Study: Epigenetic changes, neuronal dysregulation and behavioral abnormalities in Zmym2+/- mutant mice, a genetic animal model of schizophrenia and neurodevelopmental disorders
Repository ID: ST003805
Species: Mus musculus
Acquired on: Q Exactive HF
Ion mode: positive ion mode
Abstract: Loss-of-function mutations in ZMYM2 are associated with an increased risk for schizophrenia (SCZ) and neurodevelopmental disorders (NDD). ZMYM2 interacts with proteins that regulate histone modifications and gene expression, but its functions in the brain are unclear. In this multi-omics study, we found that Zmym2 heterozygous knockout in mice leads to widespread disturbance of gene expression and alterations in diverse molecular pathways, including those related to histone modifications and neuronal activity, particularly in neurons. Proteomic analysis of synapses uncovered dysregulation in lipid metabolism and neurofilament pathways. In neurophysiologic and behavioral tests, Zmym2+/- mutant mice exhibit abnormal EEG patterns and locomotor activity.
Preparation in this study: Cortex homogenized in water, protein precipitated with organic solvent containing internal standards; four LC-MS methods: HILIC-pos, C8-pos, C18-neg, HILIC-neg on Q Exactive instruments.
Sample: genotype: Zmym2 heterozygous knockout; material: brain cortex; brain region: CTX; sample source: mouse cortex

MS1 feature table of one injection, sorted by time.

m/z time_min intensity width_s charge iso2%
147.117 1.94 4.7e5 4 - -
267.207 1.94 4.6e5 3 1 -
240.196 1.94 4.5e5 4 - -
210.185 1.94 3.9e5 4 1 -
224.165 1.94 3.8e5 3 1 24
245.175 1.94 3.6e5 4 - -
424.282 1.94 3.1e5 3 - -
369.319 1.94 2.7e5 2 - -
673.660 1.94 2.4e5 2 1 -
380.191 1.94 1.5e6 4 1 -
199.189 1.94 1.4e6 3 - -
771.645 1.94 1.2e6 2 1 14
363.164 1.94 4.7e5 4 1 -
230.203 1.94 4.6e5 3 - -
121.102 1.94 4.6e5 4 - -
227.177 1.94 3.5e5 4 - -
340.321 1.94 3.0e5 2 1 -
98.073 1.94 2.4e5 3 - -
81.070 1.95 9.7e5 2 - -
285.217 1.95 9.6e5 4 1 -
133.101 1.95 7.2e5 5 - -
184.170 1.95 4.0e5 2 - -
135.117 1.95 3.8e5 5 - -
105.070 1.95 3.1e5 4 - -
312.326 1.95 2.8e5 3 - -
111.081 1.95 3.1e5 5 - -
310.310 1.96 2.3e6 3 1 3
214.180 1.96 1.7e6 3 - -
198.149 1.96 1.3e6 1 - -
334.310 1.96 5.3e5 4 1 -
335.221 1.96 2.9e6 3 1 -
317.211 1.96 1.7e6 3 1 -
196.170 1.96 1.1e6 15 - -
352.248 1.96 8.8e5 3 1 -
299.200 1.96 4.8e5 3 1 -
478.197 1.96 4.4e5 3 1 -
233.154 1.96 3.1e5 3 - -
349.237 1.96 2.6e5 2 - -
242.211 1.97 9.6e5 3 1 -
191.143 1.97 3.0e6 2 - -
198.149 1.97 1.6e6 2 1 -
216.159 1.97 8.6e5 3 1 -
398.290 1.97 4.5e5 3 - -
149.133 1.97 3.4e5 1 - -
163.112 1.97 2.6e5 3 - -
200.165 1.98 1.8e6 3 1 -
282.279 1.98 6.7e5 3 1 -
192.138 1.98 5.5e5 3 1 -
269.128 1.98 2.6e5 3 - -
565.566 1.99 1.9e6 3 1 9
364.342 1.99 2.6e5 3 1 -
788.661 1.99 2.4e5 3 1 -
583.255 1.99 5.2e5 5 1 -
350.326 1.99 4.5e5 3 1 -
280.263 1.99 3.2e5 3 1 -
212.201 1.99 3.0e5 3 - -
249.206 2.00 5.4e5 2 1 -
397.378 2.00 4.2e5 2 - -
760.629 2.01 2.8e6 2 1 9
158.154 2.01 7.7e5 2 1 -
581.550 2.01 5.2e5 2 1 -
142.123 2.01 5.1e5 2 - -
228.232 2.01 4.5e5 2 - -
319.284 2.01 3.2e5 2 - -
135.081 2.01 3.2e5 2 - -
758.613 2.01 2.9e5 3 - -
375.321 2.01 2.5e5 2 - -
339.289 2.01 2.5e6 3 1 -
188.128 2.01 1.7e6 2 1 -
153.091 2.01 9.3e5 2 - -
311.258 2.01 8.7e5 3 1 -
341.305 2.01 8.6e5 3 1 -
155.107 2.01 8.5e5 2 1 -
109.101 2.01 7.4e5 3 - -
732.598 2.01 5.7e5 2 1 -
772.592 2.01 5.2e5 2 1 -
577.519 2.01 5.0e5 3 1 -
582.593 2.01 3.7e5 2 1 -
734.615 2.01 3.6e5 2 1 -
125.096 2.01 3.5e5 3 - -
256.263 2.01 3.4e5 2 - -
388.269 2.01 3.3e5 3 1 -
367.320 2.01 3.2e5 2 1 -
266.211 2.02 6.4e5 2 1 -
746.578 2.02 1.1e6 2 1 -
368.316 2.02 8.1e5 8 - -
366.300 2.02 7.5e5 2 1 -
749.596 2.02 4.9e5 2 1 -
424.217 2.02 3.7e5 2 - -
370.331 2.03 6.9e5 2 1 -
350.305 2.03 6.5e5 3 1 -
348.289 2.03 6.5e5 2 1 -
372.289 2.03 4.4e5 2 1 -
233.175 2.03 2.7e5 2 - -
422.384 2.03 2.6e5 3 1 -
256.227 2.03 1.0e6 2 1 -
243.207 2.03 5.6e5 2 1 -
258.206 2.03 3.3e5 3 - -
302.269 2.03 2.7e5 2 - -
468.244 2.03 2.1e6 2 1 4
437.374 2.03 1.9e6 3 - -
326.305 2.03 1.6e6 2 1 -
728.603 2.03 1.6e6 2 1 11
483.416 2.03 1.5e6 2 1 6
288.253 2.03 1.5e6 2 1 -
212.165 2.03 1.4e6 3 1 -
211.169 2.03 1.3e6 2 1 15
240.196 2.03 1.2e6 2 1 -
230.175 2.03 1.2e6 3 1 25
193.159 2.03 1.2e6 2 1 -
438.378 2.03 1.1e6 2 1 -
748.593 2.03 1.1e6 2 - -
324.289 2.03 8.5e5 2 1 -
300.289 2.03 8.2e5 2 1 -
272.222 2.03 8.2e5 3 1 -
314.277 2.03 7.6e5 3 1 -
720.562 2.03 7.6e5 2 1 13
380.337 2.03 7.2e5 2 1 -
175.148 2.03 7.2e5 2 1 -
258.243 2.03 7.0e5 2 1 -
394.352 2.03 6.8e5 2 1 -
298.274 2.03 5.1e5 2 1 -
453.369 2.03 4.9e5 2 1 -
439.389 2.03 4.6e5 2 1 -
215.083 2.03 4.4e5 2 - -
726.588 2.03 4.3e5 2 1 -
184.170 2.03 4.3e5 3 - -
782.650 2.03 4.2e5 2 1 -
452.394 2.03 4.0e5 2 - -
279.093 2.03 4.0e5 2 - -
186.149 2.03 3.8e5 3 - -
469.400 2.03 3.5e5 2 1 -
466.410 2.03 3.5e5 2 - -
372.347 2.03 3.1e5 2 1 -
296.258 2.03 2.8e5 2 - -
123.081 2.03 2.6e5 10 - -
455.384 2.03 2.6e5 2 1 -
451.217 2.03 2.5e5 2 - -
181.026 2.03 2.4e5 3 - -
411.394 2.03 2.4e5 3 - -
385.273 2.04 2.1e6 3 1 -
273.254 2.04 1.2e6 1 1 -
285.242 2.04 1.0e6 2 1 -
424.363 2.04 8.0e5 2 1 -
217.107 2.04 8.0e5 4 1 -
289.248 2.04 5.9e5 2 - -
183.078 2.04 5.6e5 2 - -
792.671 2.04 5.2e5 2 1 -
235.118 2.04 4.9e5 3 - -
482.405 2.04 4.5e5 2 - -
328.321 2.04 4.4e5 2 1 -
361.273 2.04 4.1e5 3 1 -
468.389 2.04 4.1e5 2 - -
423.358 2.04 4.1e5 2 - -
163.133 2.04 4.0e5 3 - -
408.368 2.04 3.8e5 3 1 -
798.645 2.04 3.3e5 2 1 -
216.196 2.04 3.3e5 3 - -
149.117 2.04 3.2e5 4 - -
337.237 2.04 3.2e5 3 1 -
551.504 2.04 3.0e5 2 1 -
218.154 2.04 2.6e5 2 - -
710.592 2.04 2.5e5 2 - -
496.421 2.04 2.5e5 2 - -
744.599 2.04 2.4e5 2 1 -
448.051 2.04 2.8e5 5 - -
252.144 2.04 2.5e5 3 - -
713.067 2.05 8.8e5 5 - -
444.057 2.05 4.0e5 5 - -
195.088 2.05 4.5e5 4 - -
446.054 2.05 4.1e5 5 - -
145.170 2.06 1.6e6 4 1 -
100.112 2.06 8.9e5 5 - -
353.232 2.06 3.2e5 4 - -
347.221 2.06 3.0e5 2 - -
369.351 2.06 1.1e6 4 1 -
158.027 2.06 6.4e5 5 - -
207.159 2.06 6.1e5 10 1 -
140.107 2.06 4.3e5 21 - -
132.077 2.06 3.9e5 6 - -
366.066 2.07 9.1e5 3 1 -
288.290 2.07 2.8e5 6 - -
383.093 2.07 3.1e5 3 - -
141.001 2.07 2.6e5 6 - -
384.077 2.07 3.7e5 4 - -
210.061 2.08 6.2e5 3 - -
192.050 2.08 4.4e5 3 1 -
174.040 2.08 2.6e5 3 - -
338.050 2.08 6.5e5 5 - -
336.053 2.08 3.1e5 6 - -
177.040 2.09 1.1e6 5 1 21
715.064 2.09 7.1e5 5 1 53
368.082 2.09 6.7e5 4 1 -
340.047 2.09 5.2e5 5 - -
272.151 2.09 4.8e5 11 - -
709.072 2.09 3.6e5 6 - -
148.061 2.09 2.8e5 6 - -
499.057 2.09 2.7e5 5 - -
711.070 2.09 6.8e5 5 1 -
141.018 2.09 2.4e5 4 - -
86.060 2.10 2.9e5 35 - -
210.061 2.11 4.7e5 1 - -
114.067 2.11 4.4e5 15 - -
166.098 2.13 1.6e6 18 - -
125.071 2.14 1.3e6 5 - -
250.988 2.14 3.7e5 11 - -
100.076 2.14 2.1e6 16 - -
210.061 2.15 4.2e5 4 - -
125.071 2.16 1.2e6 1 - -
198.185 2.17 1.8e6 6 - -
226.180 2.20 2.9e6 1 - -
198.185 2.20 1.9e6 1 - -
123.092 2.20 5.9e5 20 - -
502.317 2.24 2.0e6 7 1 6
530.348 2.24 5.8e5 9 - -
485.290 2.25 1.1e6 7 1 6
564.535 2.28 2.6e6 7 1 -
198.185 2.28 2.2e6 6 - -
566.551 2.28 7.4e5 7 1 9
546.525 2.28 7.3e5 7 1 -
208.170 2.28 6.6e5 7 - -
369.351 2.28 4.4e5 8 1 -
431.384 2.28 3.8e5 12 1 -
196.170 2.29 1.1e6 1 - -
125.071 2.32 8.5e5 1 - -
123.092 2.32 6.3e5 4 - -
100.076 2.33 2.2e6 2 - -
196.170 2.33 1.1e6 2 - -
125.071 2.33 8.8e5 1 - -
100.076 2.35 2.2e6 1 - -
228.196 2.35 1.5e6 2 - -
123.092 2.35 6.4e5 6 - -
100.076 2.36 2.3e6 2 - -
166.098 2.36 9.2e5 2 - -
196.170 2.38 1.1e6 3 - -
100.076 2.40 2.2e6 1 - -
196.170 2.40 1.1e6 2 - -
196.170 2.42 1.1e6 3 - -
158.154 2.42 2.7e5 6 - -
468.244 2.42 3.3e5 3 1 -
195.088 2.43 7.6e5 13 1 -
252.144 2.44 4.1e5 2 - -
198.185 2.44 2.1e6 2 - -
217.107 2.44 1.0e6 2 1 -
235.118 2.44 8.1e5 2 1 -
208.170 2.44 2.4e5 1 1 -
109.101 2.45 3.2e5 2 - -
232.191 2.45 1.8e6 2 1 -
211.169 2.45 1.7e6 2 1 -
193.159 2.45 1.5e6 2 1 -
240.196 2.45 1.2e6 2 1 -
326.305 2.45 9.9e5 2 1 -
256.227 2.45 9.2e5 2 1 -
300.289 2.45 8.9e5 2 1 -
272.222 2.45 7.8e5 2 1 -
175.148 2.45 7.6e5 2 1 -
95.086 2.45 5.7e5 2 1 -
254.211 2.45 5.5e5 2 1 -
336.326 2.45 5.5e5 3 1 -
74.097 2.45 5.5e5 20 - -
242.211 2.45 4.9e5 2 1 -
250.178 2.45 4.7e5 2 1 17
232.170 2.45 3.6e5 2 1 -
258.206 2.45 3.3e5 2 1 -
328.321 2.45 3.2e5 2 1 -
537.536 2.45 3.2e5 2 1 -
197.154 2.45 2.6e5 2 - -
273.253 2.46 1.9e6 2 1 -
166.098 2.46 9.2e5 3 - -
258.243 2.46 6.4e5 2 1 6
483.416 2.46 5.7e5 2 1 5
208.170 2.46 4.2e5 2 1 -
324.289 2.46 3.9e5 2 1 -
298.274 2.46 2.9e5 2 1 -
466.410 2.46 2.4e5 2 1 -
352.321 2.46 2.4e5 2 1 -
266.172 2.46 5.7e5 2 1 -
452.394 2.46 3.2e5 2 1 -
259.238 2.46 2.7e5 2 1 -
180.175 2.46 2.4e5 3 - -
198.185 2.46 2.8e6 3 - -
200.165 2.46 1.6e6 2 1 -
207.159 2.46 1.5e6 2 1 27
289.248 2.46 1.1e6 2 1 -
243.207 2.46 8.5e5 3 1 -
438.379 2.46 4.7e5 3 1 -
224.186 2.46 3.0e5 3 1 37
212.165 2.47 2.5e6 3 1 -
100.076 2.47 2.4e6 7 - -
196.170 2.47 1.1e6 2 - -
218.154 2.47 4.0e5 2 1 -
230.175 2.47 2.5e6 2 1 -
279.093 2.47 4.0e5 2 1 -
424.363 2.47 3.8e5 5 1 -
166.098 2.48 1.1e6 2 - -
125.071 2.48 1.1e6 2 - -
198.149 2.49 8.0e5 1 - -
186.149 2.49 3.6e5 6 1 -
123.092 2.49 6.2e5 24 - -
166.098 2.52 9.9e5 21 - -
216.160 2.52 8.7e5 5 1 -
100.076 2.52 2.3e6 2 - -
198.149 2.52 1.2e6 4 1 -
125.071 2.52 1.1e6 2 - -
196.170 2.53 1.1e6 3 - -
100.076 2.54 2.1e6 1 - -
196.170 2.55 1.1e6 8 - -
144.982 2.55 4.3e5 35 - -
368.082 2.56 4.2e5 11 1 -
192.050 2.56 3.5e5 9 - -
109.101 2.56 2.9e5 8 - -
172.133 2.58 2.3e6 8 1 -
155.107 2.58 3.6e5 9 1 -
282.082 2.60 4.7e5 7 1 -
100.076 2.66 1.8e6 2 - -
170.118 2.66 8.3e5 3 - -
288.253 2.66 1.7e6 7 1 2
228.196 2.67 1.2e6 5 - -
100.076 2.67 2.0e6 2 - -
216.196 2.67 1.2e6 7 1 -
125.071 2.68 9.2e5 3 - -
170.118 2.69 9.4e5 3 - -
100.076 2.69 1.9e6 2 - -
100.076 2.71 2.0e6 2 - -
196.170 2.71 1.1e6 6 - -
198.185 2.71 1.9e6 16 - -
188.128 2.71 4.5e5 11 1 -
125.071 2.72 9.4e5 2 - -
113.035 2.74 6.2e5 5 - -
251.185 2.74 4.4e5 15 - -
113.035 2.76 6.7e5 2 - -
100.076 2.76 1.9e6 1 - -
113.035 2.78 7.8e5 2 - -
125.071 2.79 9.2e5 2 - -
113.035 2.80 8.7e5 2 1 -
100.076 2.81 2.0e6 3 - -
198.185 2.81 1.8e6 3 - -
196.170 2.81 1.2e6 3 - -
125.071 2.81 9.4e5 1 - -
100.076 2.83 2.2e6 1 - -
179.128 2.83 2.5e5 8 - -
196.170 2.84 1.2e6 3 - -
125.071 2.84 9.7e5 4 - -
323.170 2.84 8.0e5 15 - -
114.066 2.84 3.5e5 50 - -
100.076 2.85 2.2e6 3 - -
198.185 2.85 2.0e6 3 - -
193.144 2.85 5.9e5 15 - -
100.076 2.88 2.1e6 2 - -
100.076 2.90 2.2e6 3 - -
198.185 2.91 2.0e6 2 1 -
166.098 2.92 7.9e5 8 - -
100.076 2.93 1.9e6 1 - -
196.170 2.93 1.2e6 1 - -
125.071 2.95 1.0e6 8 - -
196.170 2.98 1.2e6 3 - -
198.185 2.99 2.0e6 3 - -
221.121 2.99 1.7e6 2 - -
123.092 3.01 5.8e5 11 - -
113.035 3.02 3.4e5 2 - -
196.170 3.02 1.2e6 2 - -
221.121 3.03 2.2e6 2 - -
198.185 3.03 2.1e6 2 - -
437.374 3.03 1.3e6 13 1 -
125.071 3.03 1.0e6 3 - -
166.098 3.03 8.3e5 3 - -
158.027 3.03 2.5e5 4 - -
113.035 3.04 5.3e5 1 - -
196.170 3.05 1.1e6 1 - -
221.121 3.06 2.1e6 1 - -
198.185 3.06 2.0e6 1 - -
74.096 3.06 3.4e5 11 - -
140.107 3.06 2.5e5 4 - -
113.035 3.07 1.2e6 2 - -
202.108 3.07 2.7e5 5 1 -
166.098 3.08 8.4e5 5 - -
423.358 3.08 3.5e5 12 1 -
100.076 3.09 2.3e6 6 - -
198.185 3.09 2.0e6 3 - -
242.100 3.09 2.7e5 21 - -
196.170 3.10 1.2e6 3 - -
237.170 3.11 7.7e5 19 - -
140.107 3.11 2.7e5 6 - -
220.113 3.11 2.5e5 10 - -
245.077 3.12 9.0e5 3 - -
196.170 3.12 1.2e6 1 - -
179.128 3.13 7.9e5 5 - -
125.071 3.13 1.0e6 7 - -
202.107 3.13 3.0e5 3 - -
158.027 3.14 2.5e5 6 - -
100.076 3.15 2.3e6 5 - -
245.077 3.15 1.2e6 2 - -
179.128 3.15 8.9e5 2 - -
198.185 3.16 2.1e6 2 - -
114.066 3.16 3.4e5 5 - -
222.122 3.16 2.5e5 22 - -
202.108 3.16 3.1e5 9 - -
127.050 3.16 2.4e5 8 - -
179.128 3.17 1.0e6 1 - -
166.098 3.17 8.4e5 10 - -
